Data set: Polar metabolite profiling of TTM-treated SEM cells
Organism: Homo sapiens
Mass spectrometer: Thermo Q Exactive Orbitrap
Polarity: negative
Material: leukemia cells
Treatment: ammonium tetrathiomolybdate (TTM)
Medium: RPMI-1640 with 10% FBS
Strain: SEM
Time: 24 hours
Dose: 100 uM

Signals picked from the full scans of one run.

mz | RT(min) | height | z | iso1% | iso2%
122.991 | 4.14 | 7.1e7 | - | - | -
233.981 | 4.14 | 2.9e7 | - | - | -
245.981 | 4.14 | 1.6e7 | - | - | -
394.930 | 4.14 | 8.6e6 | - | - | -
256.973 | 4.14 | 5.6e6 | - | - | -
173.006 | 4.14 | 4.0e6 | - | - | -
206.989 | 4.14 | 3.9e6 | - | - | -
260.968 | 4.14 | 3.6e6 | - | - | -
394.992 | 4.18 | 2.1e7 | - | - | -
275.979 | 4.20 | 8.5e7 | - | - | -
257.995 | 4.20 | 2.3e7 | - | - | -
174.983 | 4.20 | 9.0e6 | - | - | -
185.968 | 4.20 | 6.9e6 | - | - | -
124.986 | 4.20 | 4.4e6 | - | - | -
257.869 | 4.20 | 4.0e6 | - | - | -
216.978 | 4.21 | 1.2e7 | - | - | -
257.958 | 4.21 | 5.6e6 | - | - | -
111.994 | 4.21 | 5.0e6 | - | - | -
234.984 | 4.23 | 5.0e6 | - | - | -
123.986 | 4.25 | 4.3e6 | - | - | -
257.981 | 4.27 | 3.7e9 | - | - | -
138.986 | 4.27 | 5.3e8 | 1 | 6 | 5
350.975 | 4.27 | 3.4e8 | - | - | -
229.986 | 4.27 | 3.3e8 | 1 | 12 | 9
152.989 | 4.27 | 2.7e8 | 1 | 5 | -
110.991 | 4.27 | 7.2e7 | - | - | -
261.980 | 4.27 | 3.5e7 | - | - | -
106.996 | 4.27 | 1.2e7 | - | - | -
203.994 | 4.27 | 1.1e7 | - | - | -
215.994 | 4.27 | 9.7e6 | - | - | -
171.014 | 4.27 | 8.0e6 | - | - | -
228.978 | 4.27 | 6.2e6 | - | - | -
202.986 | 4.27 | 4.1e6 | - | - | -
199.009 | 4.29 | 2.3e7 | - | - | -
201.991 | 4.29 | 8.1e6 | - | - | -
353.973 | 4.29 | 6.2e6 | - | - | -
164.017 | 4.29 | 6.1e6 | - | - | -
201.001 | 4.29 | 6.1e6 | - | - | -
278.983 | 4.29 | 5.2e6 | - | - | -
225.996 | 4.29 | 4.8e6 | - | - | -
112.986 | 4.29 | 4.4e6 | - | - | -
306.985 | 4.31 | 7.8e8 | - | - | -
259.984 | 4.31 | 4.1e8 | - | - | -
303.974 | 4.31 | 6.3e7 | - | - | -
276.987 | 4.31 | 4.5e7 | - | - | -
277.995 | 4.31 | 1.2e7 | - | - | -
258.984 | 4.33 | 4.9e8 | - | - | -
259.977 | 4.33 | 3.3e8 | - | - | -
273.976 | 4.33 | 7.2e7 | 1 | 17 | -
351.978 | 4.33 | 4.9e7 | - | - | -
138.019 | 4.33 | 3.2e7 | - | - | -
198.989 | 4.33 | 2.1e7 | - | - | -
154.984 | 4.33 | 1.5e7 | - | - | -
198.001 | 4.33 | 5.4e6 | - | - | -
258.090 | 4.33 | 4.1e6 | - | - | -
138.991 | 4.33 | 4.0e6 | - | - | -
229.015 | 4.33 | 3.7e6 | - | - | -
153.992 | 4.35 | 1.3e7 | 1 | 20 | -
175.009 | 4.35 | 6.9e6 | - | - | -
172.022 | 4.37 | 1.3e7 | - | - | -
301.010 | 4.39 | 1.0e7 | - | - | -
398.966 | 4.39 | 8.4e6 | - | - | -
306.966 | 4.39 | 6.7e6 | - | - | -
232.992 | 4.39 | 5.4e6 | - | - | -
170.995 | 4.43 | 1.6e7 | - | - | -
309.984 | 4.43 | 1.0e7 | - | - | -
214.986 | 4.43 | 5.9e6 | - | - | -
199.982 | 4.46 | 1.3e7 | - | - | -
138.988 | 4.46 | 4.5e6 | - | - | -
197.986 | 4.48 | 2.2e8 | - | - | -
196.978 | 4.48 | 8.9e7 | - | - | -
352.970 | 4.48 | 3.2e7 | - | - | -
227.004 | 4.48 | 2.3e7 | - | - | -
244.973 | 4.48 | 1.1e7 | - | - | -
230.981 | 4.50 | 1.1e7 | - | - | -
98.743 | 4.50 | 6.9e6 | - | - | -
352.980 | 4.50 | 6.8e6 | - | - | -
205.974 | 4.50 | 4.7e6 | - | - | -
258.003 | 4.50 | 4.5e6 | - | - | -
162.002 | 4.52 | 6.8e6 | - | - | -
305.969 | 4.52 | 6.3e6 | - | - | -
228.996 | 4.52 | 3.6e6 | - | - | -
110.991 | 4.54 | 7.1e7 | - | - | -
205.986 | 4.54 | 2.6e7 | - | - | -
257.995 | 4.54 | 2.5e7 | - | - | -
262.983 | 4.54 | 4.7e6 | - | - | -
200.013 | 4.54 | 3.9e6 | - | - | -
260.980 | 4.56 | 4.6e7 | - | - | -
139.989 | 4.56 | 3.7e7 | - | - | -
155.000 | 4.56 | 3.7e7 | - | - | -
171.987 | 4.56 | 1.1e7 | - | - | -
260.992 | 4.58 | 4.2e7 | - | - | -
217.986 | 4.58 | 1.5e7 | - | - | -
795.938 | 4.58 | 7.0e6 | - | - | -
257.963 | 4.62 | 9.9e6 | - | - | -
184.022 | 4.62 | 4.0e6 | - | - | -
212.017 | 4.64 | 4.6e6 | - | - | -
153.988 | 4.64 | 4.1e6 | - | - | -
260.987 | 4.66 | 4.2e7 | 1 | 7 | -
168.983 | 4.66 | 1.6e7 | - | - | -
197.977 | 4.66 | 8.3e6 | - | - | -
139.985 | 4.66 | 4.9e6 | - | - | -
138.991 | 4.66 | 4.1e6 | - | - | -
188.983 | 4.66 | 3.8e6 | - | - | -
259.970 | 4.66 | 3.5e6 | - | - | -
394.964 | 4.68 | 4.1e9 | 1 | 16 | 8
794.937 | 4.68 | 2.2e7 | - | - | -
87.885 | 4.69 | 3.2e7 | - | - | -
229.958 | 4.69 | 1.1e7 | - | - | -
87.996 | 4.69 | 9.9e6 | - | - | -
304.977 | 4.69 | 9.8e6 | - | - | -
87.995 | 4.69 | 4.9e6 | - | - | -
153.996 | 4.71 | 5.2e8 | - | - | -
169.991 | 4.71 | 2.2e8 | - | - | -
307.988 | 4.71 | 9.8e7 | - | - | -
308.980 | 4.71 | 7.1e7 | - | - | -
231.989 | 4.71 | 3.9e7 | - | - | -
200.017 | 4.71 | 3.2e7 | - | - | -
213.991 | 4.71 | 2.8e7 | - | - | -
155.992 | 4.71 | 2.6e7 | - | - | -
107.991 | 4.71 | 1.6e7 | - | - | -
123.998 | 4.71 | 1.1e7 | - | - | -
151.981 | 4.71 | 9.8e6 | - | - | -
275.972 | 4.71 | 7.5e6 | - | - | -
174.001 | 4.71 | 5.5e6 | - | - | -
154.996 | 4.71 | 5.2e6 | - | - | -
394.938 | 4.73 | 2.7e7 | - | - | -
242.981 | 4.73 | 2.4e7 | - | - | -
88.106 | 4.73 | 3.5e6 | - | - | -
792.937 | 4.75 | 1.8e8 | - | - | -
138.019 | 4.75 | 3.3e7 | - | - | -
791.014 | 4.75 | 6.3e6 | - | - | -
87.883 | 4.77 | 1.8e7 | - | - | -
197.480 | 4.77 | 1.2e7 | - | - | -
207.982 | 4.77 | 3.7e6 | - | - | -
394.943 | 4.79 | 3.0e7 | - | - | -
138.988 | 4.79 | 5.4e6 | - | - | -
790.939 | 4.81 | 8.8e8 | 1 | 33 | -
793.939 | 4.81 | 5.7e7 | - | - | -
262.988 | 4.83 | 4.4e6 | - | - | -
394.954 | 4.85 | 3.3e7 | - | - | -
321.984 | 4.85 | 8.1e6 | - | - | -
201.020 | 4.85 | 4.5e6 | - | - | -
205.973 | 4.85 | 3.7e6 | - | - | -
398.955 | 4.87 | 8.1e6 | 1 | 26 | -
261.995 | 4.87 | 7.1e6 | - | - | -
139.989 | 4.89 | 3.2e7 | - | - | -
308.990 | 4.89 | 1.1e7 | - | - | -
261.973 | 4.89 | 3.6e6 | - | - | -
110.991 | 4.91 | 6.4e7 | - | - | -
154.984 | 4.91 | 1.2e7 | - | - | -
306.966 | 4.91 | 6.2e6 | - | - | -
258.093 | 4.91 | 3.9e6 | - | - | -
153.992 | 4.92 | 1.1e7 | - | - | -
153.992 | 4.92 | 1.0e7 | - | - | -
197.982 | 4.92 | 3.9e6 | - | - | -
394.915 | 4.92 | 3.7e6 | - | - | -
228.012 | 4.98 | 5.6e7 | 1 | 12 | -
198.014 | 5.00 | 8.4e6 | - | - | -
217.020 | 5.02 | 3.5e6 | - | - | -
269.038 | 5.04 | 3.2e7 | 1 | 16 | -
272.002 | 5.04 | 2.7e7 | 1 | 18 | -
305.051 | 5.04 | 1.2e7 | 1 | 13 | -
138.002 | 5.04 | 5.4e6 | - | - | -
362.992 | 5.06 | 7.9e7 | 1 | 16 | -
275.012 | 5.06 | 7.2e7 | 1 | 11 | 4
758.968 | 5.06 | 3.0e7 | 1 | 30 | 17
181.991 | 5.06 | 7.3e6 | - | - | -
245.015 | 5.06 | 6.4e6 | - | - | -
171.077 | 5.06 | 3.7e6 | - | - | -
147.030 | 5.08 | 9.3e6 | - | - | -
319.003 | 5.08 | 4.8e6 | - | - | -
184.961 | 5.12 | 1.4e7 | 1 | 11 | -
89.024 | 5.15 | 1.3e7 | - | - | -
178.992 | 5.17 | 5.3e6 | - | - | -
130.087 | 5.17 | 4.8e6 | - | - | -
228.950 | 5.17 | 3.7e6 | - | - | -
137.104 | 5.19 | 5.3e6 | - | - | -
364.989 | 5.19 | 4.2e6 | - | - | -
148.994 | 5.21 | 4.0e6 | - | - | -
426.936 | 5.23 | 7.9e7 | 1 | 16 | 12
89.024 | 5.23 | 1.7e7 | - | - | -
338.957 | 5.23 | 4.1e6 | - | - | -
458.908 | 5.23 | 3.6e6 | - | - | -
94.980 | 5.33 | 7.5e6 | - | - | -
172.025 | 5.33 | 4.8e6 | - | - | -
137.104 | 5.60 | 3.7e6 | - | - | -
139.989 | 5.62 | 8.9e6 | - | - | -
394.999 | 5.62 | 6.8e6 | - | - | -
153.996 | 5.67 | 2.2e8 | - | - | -
122.991 | 5.67 | 1.9e7 | - | - | -
87.885 | 5.67 | 1.0e7 | - | - | -
106.996 | 5.67 | 4.0e6 | - | - | -
110.991 | 5.83 | 1.2e7 | - | - | -
394.986 | 5.96 | 7.3e6 | - | - | -
122.991 | 6.13 | 1.1e7 | - | - | -
812.921 | 6.15 | 4.2e6 | - | - | -
394.922 | 6.15 | 3.7e6 | - | - | -
110.991 | 6.17 | 8.4e6 | - | - | -
87.885 | 6.21 | 8.3e6 | - | - | -
